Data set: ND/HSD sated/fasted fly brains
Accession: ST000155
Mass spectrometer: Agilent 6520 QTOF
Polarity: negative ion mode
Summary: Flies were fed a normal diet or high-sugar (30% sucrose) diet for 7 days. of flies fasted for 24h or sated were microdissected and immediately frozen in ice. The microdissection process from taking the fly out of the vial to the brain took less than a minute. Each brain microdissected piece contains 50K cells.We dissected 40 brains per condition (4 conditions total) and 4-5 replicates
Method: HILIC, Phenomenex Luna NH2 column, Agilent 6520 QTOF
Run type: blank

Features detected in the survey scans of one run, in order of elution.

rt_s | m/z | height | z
872 | 192.951 | 7.6e2 | -
873 | 212.912 | 9.8e2 | -
874 | 285.096 | 7.0e2 | -
874 | 173.077 | 6.2e2 | -
875 | 230.857 | 6.0e2 | -
876 | 217.002 | 9.6e2 | -
876 | 198.957 | 5.6e2 | -
876 | 208.068 | 5.3e2 | -
877 | 254.960 | 9.1e2 | -
877 | 193.053 | 8.1e2 | -
877 | 196.907 | 7.4e2 | -
879 | 274.879 | 1.3e3 | -
881 | 308.838 | 5.7e2 | -
881 | 236.859 | 5.2e2 | -
882 | 188.903 | 9.0e2 | -
883 | 121.030 | 1.2e3 | -
883 | 283.265 | 8.9e2 | -
884 | 293.892 | 8.5e2 | -
884 | 176.926 | 6.3e2 | -
884 | 230.907 | 5.8e2 | -
885 | 115.077 | 6.8e2 | -
886 | 285.098 | 7.5e2 | -
886 | 396.861 | 6.4e2 | -
886 | 442.866 | 5.8e2 | -
887 | 691.976 | 7.0e2 | -
887 | 807.988 | 5.2e2 | -
888 | 177.038 | 5.9e2 | -
889 | 249.023 | 8.6e2 | -
889 | 339.036 | 6.2e2 | -
890 | 190.898 | 6.3e2 | -
890 | 312.905 | 5.3e2 | -
891 | 287.912 | 9.4e2 | -
891 | 196.904 | 8.7e2 | -
891 | 330.900 | 7.2e2 | -
891 | 272.879 | 5.7e2 | -
892 | 188.904 | 9.0e2 | -
893 | 274.881 | 8.1e2 | -
893 | 253.016 | 6.3e2 | -
893 | 981.299 | 5.5e2 | -
894 | 174.060 | 7.2e2 | -
894 | 165.021 | 6.6e2 | -
894 | 312.898 | 6.5e2 | -
894 | 337.897 | 6.4e2 | -
894 | 230.914 | 5.9e2 | -
896 | 366.883 | 8.3e2 | -
896 | 115.075 | 8.3e2 | -
896 | 212.910 | 8.3e2 | -
896 | 691.968 | 6.1e2 | -
896 | 208.071 | 5.8e2 | -
897 | 325.018 | 1.0e3 | -
897 | 289.909 | 5.4e2 | -
899 | 176.928 | 6.2e2 | -
900 | 396.867 | 7.3e2 | -
900 | 152.934 | 6.1e2 | -
900 | 194.901 | 5.9e2 | -
900 | 272.883 | 5.7e2 | -
900 | 173.111 | 5.2e2 | -
901 | 247.042 | 1.2e3 | -
902 | 188.906 | 9.2e2 | -
903 | 134.970 | 5.9e2 | -
904 | 352.860 | 1.2e3 | -
904 | 253.017 | 6.2e2 | -
905 | 274.878 | 8.8e2 | -
905 | 220.886 | 8.7e2 | -
905 | 337.899 | 6.8e2 | -
906 | 283.264 | 9.9e2 | -
906 | 366.887 | 9.4e2 | -
907 | 176.046 | 1.1e3 | -
907 | 233.046 | 5.5e2 | -
908 | 173.077 | 6.9e2 | -
908 | 177.036 | 5.2e2 | -
909 | 196.904 | 1.1e3 | -
909 | 204.914 | 7.3e2 | -
910 | 186.972 | 8.0e2 | -
911 | 176.982 | 1.1e3 | -
911 | 257.924 | 6.8e2 | -
912 | 236.862 | 5.5e2 | -
913 | 150.941 | 1.1e3 | -
913 | 442.863 | 5.7e2 | -
913 | 120.039 | 5.6e2 | -
914 | 370.867 | 1.2e3 | -
914 | 152.933 | 6.5e2 | -
915 | 194.936 | 1.3e3 | -
916 | 248.870 | 1.0e3 | -
916 | 396.862 | 1.0e3 | -
916 | 259.921 | 6.9e2 | -
917 | 691.973 | 7.2e2 | -
918 | 330.904 | 5.6e2 | -
918 | 272.883 | 5.2e2 | -
919 | 209.935 | 6.5e2 | -
919 | 348.867 | 5.3e2 | -
920 | 138.939 | 1.3e3 | -
920 | 212.913 | 1.0e3 | -
920 | 330.901 | 6.0e2 | -
920 | 140.937 | 5.6e2 | -
922 | 1002.923 | 1.2e3 | -
922 | 956.972 | 1.2e3 | -
922 | 1030.014 | 1.1e3 | -
922 | 165.017 | 5.6e2 | -
923 | 150.939 | 1.0e3 | -
923 | 165.021 | 7.2e2 | -
923 | 208.070 | 7.0e2 | -
923 | 354.853 | 5.3e2 | -
927 | 254.960 | 6.2e2 | -
928 | 176.928 | 6.2e2 | -
928 | 134.968 | 5.8e2 | -
928 | 230.861 | 5.5e2 | -
928 | 327.013 | 5.5e2 | -
928 | 365.887 | 5.4e2 | -
931 | 212.911 | 9.0e2 | -
932 | 188.902 | 1.2e3 | -
932 | 236.862 | 6.3e2 | -
934 | 248.869 | 7.0e2 | -
934 | 190.899 | 6.1e2 | -
935 | 235.181 | 6.1e2 | -
936 | 330.901 | 5.8e2 | -
937 | 176.044 | 9.8e2 | -
937 | 325.019 | 8.7e2 | -
938 | 143.109 | 9.6e2 | -
938 | 337.896 | 8.4e2 | -
938 | 134.972 | 5.8e2 | -
939 | 134.934 | 6.5e2 | -
939 | 313.927 | 5.6e2 | -
940 | 308.839 | 5.7e2 | -
942 | 212.915 | 6.6e2 | -
942 | 440.874 | 5.6e2 | -
942 | 236.859 | 5.2e2 | -
943 | 412.823 | 7.1e2 | -
943 | 227.201 | 6.0e2 | -
944 | 199.169 | 6.3e2 | -
944 | 156.984 | 5.9e2 | -
945 | 247.046 | 8.8e2 | -
945 | 173.077 | 7.6e2 | -
945 | 807.994 | 5.6e2 | -
946 | 152.932 | 8.7e2 | -
946 | 312.897 | 8.7e2 | -
947 | 212.911 | 9.8e2 | -
948 | 270.884 | 1.3e3 | -
948 | 188.905 | 9.6e2 | -
948 | 134.972 | 6.0e2 | -
949 | 337.898 | 8.6e2 | -
950 | 198.952 | 5.3e2 | -
951 | 233.060 | 6.8e2 | -
952 | 171.137 | 9.6e2 | -
952 | 235.183 | 7.4e2 | -
953 | 165.021 | 6.3e2 | -
953 | 177.042 | 5.5e2 | -
955 | 173.076 | 7.4e2 | -
959 | 984.006 | 5.7e2 | -
959 | 60.994 | 5.4e2 | -
960 | 194.902 | 6.1e2 | -
961 | 220.885 | 8.2e2 | -
963 | 171.140 | 7.9e2 | -
964 | 192.957 | 5.9e2 | -
964 | 134.971 | 5.2e2 | -
966 | 270.886 | 1.2e3 | -
966 | 98.951 | 5.7e2 | -
967 | 346.878 | 8.3e2 | -
967 | 140.937 | 6.3e2 | -
967 | 233.058 | 5.6e2 | -
968 | 150.939 | 9.2e2 | -
968 | 194.938 | 9.2e2 | -
968 | 335.901 | 7.6e2 | -
968 | 220.887 | 6.4e2 | -
969 | 272.878 | 5.9e2 | -
969 | 290.906 | 5.6e2 | -
970 | 260.921 | 7.3e2 | -
971 | 171.137 | 9.3e2 | -
971 | 444.866 | 6.6e2 | -
971 | 372.862 | 5.6e2 | -
973 | 325.018 | 9.3e2 | -
974 | 152.930 | 8.4e2 | -
975 | 249.026 | 7.4e2 | -
975 | 372.867 | 7.1e2 | -
978 | 150.935 | 1.0e3 | -
979 | 174.058 | 7.1e2 | -
979 | 235.180 | 6.2e2 | -
980 | 212.912 | 8.7e2 | -
982 | 353.857 | 6.3e2 | -
982 | 272.883 | 5.4e2 | -
984 | 247.041 | 8.9e2 | -
985 | 247.046 | 7.9e2 | -
985 | 208.069 | 6.0e2 | -
986 | 248.870 | 9.0e2 | -
987 | 98.951 | 7.9e2 | -
988 | 289.911 | 9.6e2 | -
988 | 94.981 | 7.5e2 | -
990 | 143.106 | 8.0e2 | -
990 | 371.867 | 7.9e2 | -
990 | 259.919 | 7.9e2 | -
990 | 430.828 | 7.0e2 | -
990 | 115.077 | 5.9e2 | -
991 | 212.917 | 6.8e2 | -
991 | 120.038 | 6.4e2 | -
991 | 372.867 | 5.5e2 | -
992 | 1002.923 | 1.1e3 | -
992 | 1030.009 | 8.5e2 | -
992 | 152.931 | 6.6e2 | -
992 | 290.908 | 6.3e2 | -
992 | 209.936 | 6.0e2 | -
993 | 338.896 | 6.8e2 | -
993 | 308.840 | 5.8e2 | -
994 | 283.266 | 6.5e2 | -
995 | 397.864 | 6.0e2 | -
996 | 325.018 | 8.7e2 | -
996 | 165.016 | 7.1e2 | -
996 | 204.911 | 6.2e2 | -
997 | 121.028 | 9.8e2 | -
997 | 257.924 | 6.5e2 | -
997 | 208.071 | 6.4e2 | -
997 | 456.833 | 5.2e2 | -
1000 | 430.833 | 9.9e2 | -
1000 | 220.884 | 8.2e2 | -
1000 | 152.929 | 6.9e2 | -
1001 | 255.231 | 1.3e3 | -
1001 | 212.916 | 5.4e2 | -
1002 | 274.883 | 1.3e3 | -
1002 | 367.884 | 6.2e2 | -
1003 | 444.863 | 6.6e2 | -
1003 | 176.932 | 5.6e2 | -
1004 | 1002.917 | 9.3e2 | -
1004 | 346.877 | 8.3e2 | -
1005 | 198.955 | 6.1e2 | -
1005 | 199.173 | 5.3e2 | -
1006 | 397.863 | 8.5e2 | -
1006 | 372.866 | 6.4e2 | -
1006 | 198.951 | 5.4e2 | -
1007 | 176.044 | 8.6e2 | -
1007 | 176.981 | 5.5e2 | -
1008 | 268.901 | 1.1e3 | -
1008 | 212.911 | 8.3e2 | -
1008 | 398.861 | 6.5e2 | -
1008 | 395.867 | 6.0e2 | -
1009 | 192.953 | 6.2e2 | -
1010 | 165.020 | 6.6e2 | -
1011 | 209.933 | 5.7e2 | -
1012 | 456.827 | 6.9e2 | -
1012 | 534.804 | 6.5e2 | -
1012 | 217.000 | 5.2e2 | -
1013 | 354.854 | 7.4e2 | -
1013 | 212.915 | 7.4e2 | -
1014 | 270.885 | 1.2e3 | -
1014 | 691.975 | 9.2e2 | -
1014 | 211.927 | 5.4e2 | -
1015 | 290.906 | 6.0e2 | -
1015 | 380.904 | 5.4e2 | -
1016 | 165.017 | 6.0e2 | -
1016 | 115.075 | 5.6e2 | -
1017 | 414.870 | 6.4e2 | -
1017 | 348.875 | 6.3e2 | -
1017 | 260.919 | 5.3e2 | -
1018 | 365.889 | 1.0e3 | -
1018 | 490.800 | 8.6e2 | -
1018 | 1030.019 | 7.4e2 | -
1020 | 346.878 | 8.7e2 | -
1020 | 173.077 | 6.5e2 | -
1021 | 194.901 | 6.8e2 | -
1021 | 476.838 | 6.3e2 | -
1022 | 412.824 | 1.2e3 | -
1023 | 371.868 | 9.6e2 | -
1023 | 156.984 | 7.3e2 | -
1023 | 260.917 | 6.7e2 | -
1024 | 270.889 | 1.2e3 | -
1024 | 337.896 | 1.1e3 | -
1025 | 208.069 | 5.4e2 | -
1026 | 1000.923 | 1.1e3 | -
1027 | 430.830 | 1.1e3 | -
1027 | 259.919 | 5.6e2 | -
1027 | 253.020 | 5.5e2 | -
1029 | 209.934 | 6.4e2 | -
1030 | 134.972 | 5.3e2 | -
1030 | 275.880 | 5.3e2 | -
1032 | 194.939 | 1.1e3 | -
1032 | 220.886 | 6.2e2 | -
1034 | 227.199 | 7.5e2 | -
1034 | 141.019 | 6.7e2 | -
1034 | 165.021 | 6.4e2 | -
1035 | 272.886 | 5.5e2 | -
1036 | 414.869 | 8.7e2 | -
1037 | 289.908 | 9.5e2 | -
1037 | 176.045 | 7.3e2 | -
1037 | 270.933 | 7.0e2 | -
1037 | 490.795 | 6.2e2 | -
1038 | 444.863 | 7.5e2 | -
1038 | 165.017 | 5.5e2 | -
1038 | 176.930 | 5.3e2 | -
1039 | 209.937 | 6.7e2 | -
1039 | 535.804 | 5.5e2 | -
1040 | 186.973 | 7.7e2 | -
1040 | 440.869 | 7.0e2 | -
1041 | 171.139 | 9.3e2 | -
1041 | 318.886 | 7.6e2 | -
1042 | 365.889 | 1.1e3 | -
1042 | 283.264 | 7.7e2 | -
1042 | 578.813 | 6.3e2 | -
1044 | 956.972 | 1.1e3 | -
1044 | 259.921 | 9.2e2 | -
1044 | 194.905 | 7.6e2 | -
1046 | 290.904 | 5.6e2 | -
1047 | 270.886 | 1.1e3 | -
1047 | 289.912 | 1.0e3 | -
1047 | 371.869 | 8.4e2 | -
1048 | 368.885 | 6.0e2 | -
1048 | 174.059 | 5.8e2 | -
1050 | 194.902 | 6.0e2 | -
1052 | 260.917 | 5.7e2 | -
1053 | 120.039 | 5.5e2 | -
1054 | 283.264 | 8.6e2 | -
1054 | 198.955 | 7.9e2 | -
1054 | 443.865 | 6.0e2 | -
1056 | 176.048 | 5.7e2 | -
1059 | 194.934 | 1.3e3 | -
1059 | 208.068 | 7.5e2 | -
1060 | 259.923 | 8.2e2 | -
1062 | 354.856 | 8.4e2 | -
1062 | 141.017 | 6.2e2 | -
1062 | 235.924 | 5.9e2 | -
1062 | 276.878 | 5.7e2 | -
1063 | 290.909 | 7.9e2 | -
1064 | 115.076 | 5.8e2 | -
1065 | 176.046 | 8.8e2 | -
1065 | 235.181 | 6.4e2 | -
1065 | 165.019 | 5.3e2 | -
1068 | 270.883 | 9.8e2 | -
1070 | 1002.922 | 1.1e3 | -
1070 | 289.910 | 1.1e3 | -
1070 | 353.857 | 7.5e2 | -
1071 | 138.939 | 1.2e3 | -
1071 | 311.905 | 1.1e3 | -
1071 | 984.000 | 7.3e2 | -
1071 | 552.815 | 6.8e2 | -
1073 | 165.021 | 6.7e2 | -
1073 | 520.851 | 5.4e2 | -
1073 | 275.881 | 5.3e2 | -
1074 | 176.044 | 8.3e2 | -
1075 | 444.864 | 8.2e2 | -
1077 | 354.854 | 9.4e2 | -
1077 | 260.921 | 7.6e2 | -
1078 | 435.085 | 5.4e2 | -
1079 | 272.881 | 5.5e2 | -
1080 | 283.263 | 6.9e2 | -
1081 | 141.015 | 5.9e2 | -
1082 | 439.872 | 5.8e2 | -
1084 | 209.934 | 8.3e2 | -
1085 | 442.867 | 1.1e3 | -
1085 | 212.921 | 6.2e2 | -
1085 | 413.823 | 5.7e2 | -
1085 | 215.911 | 5.7e2 | -
1085 | 314.901 | 5.3e2 | -
1086 | 440.872 | 1.3e3 | -
1086 | 318.886 | 7.5e2 | -
1087 | 371.866 | 8.5e2 | -
1087 | 457.830 | 7.5e2 | -
1087 | 211.928 | 5.4e2 | -
1087 | 115.076 | 5.4e2 | -
1088 | 270.888 | 6.7e2 | -
1088 | 553.821 | 5.4e2 | -
1089 | 176.047 | 7.5e2 | -
1091 | 520.847 | 5.4e2 | -
1094 | 173.078 | 6.6e2 | -
1094 | 638.776 | 5.2e2 | -
1096 | 306.075 | 9.7e2 | -
1096 | 208.071 | 7.6e2 | -
1097 | 208.068 | 8.3e2 | -
1100 | 260.922 | 6.1e2 | -
1101 | 132.934 | 1.0e3 | -
1101 | 358.872 | 5.2e2 | -
1102 | 984.004 | 7.0e2 | -
1102 | 432.832 | 6.0e2 | -
1102 | 217.001 | 5.9e2 | -
1103 | 413.825 | 7.5e2 | -
1105 | 638.785 | 6.2e2 | -
1106 | 270.892 | 6.9e2 | -
1106 | 176.930 | 5.7e2 | -
1108 | 307.079 | 8.2e2 | -
1108 | 174.062 | 5.8e2 | -
1109 | 691.975 | 9.0e2 | -
1109 | 708.770 | 5.4e2 | -
1109 | 165.020 | 5.3e2 | -
1112 | 176.043 | 7.6e2 | -
1112 | 235.923 | 5.5e2 | -
1113 | 198.951 | 6.0e2 | -
1113 | 270.939 | 5.5e2 | -
1113 | 134.973 | 5.2e2 | -
1114 | 289.909 | 9.6e2 | -
1114 | 227.201 | 6.4e2 | -
1115 | 491.800 | 5.3e2 | -
1116 | 143.107 | 9.9e2 | -
1116 | 132.934 | 6.8e2 | -
1116 | 435.083 | 6.5e2 | -
1116 | 290.908 | 6.5e2 | -
1118 | 114.927 | 5.3e2 | -
1118 | 270.888 | 5.3e2 | -
1120 | 380.904 | 7.7e2 | -
1121 | 176.046 | 8.3e2 | -
1122 | 259.923 | 8.3e2 | -
1122 | 431.835 | 7.2e2 | -
1122 | 593.787 | 6.4e2 | -
1122 | 209.936 | 6.4e2 | -
1123 | 613.787 | 8.3e2 | -
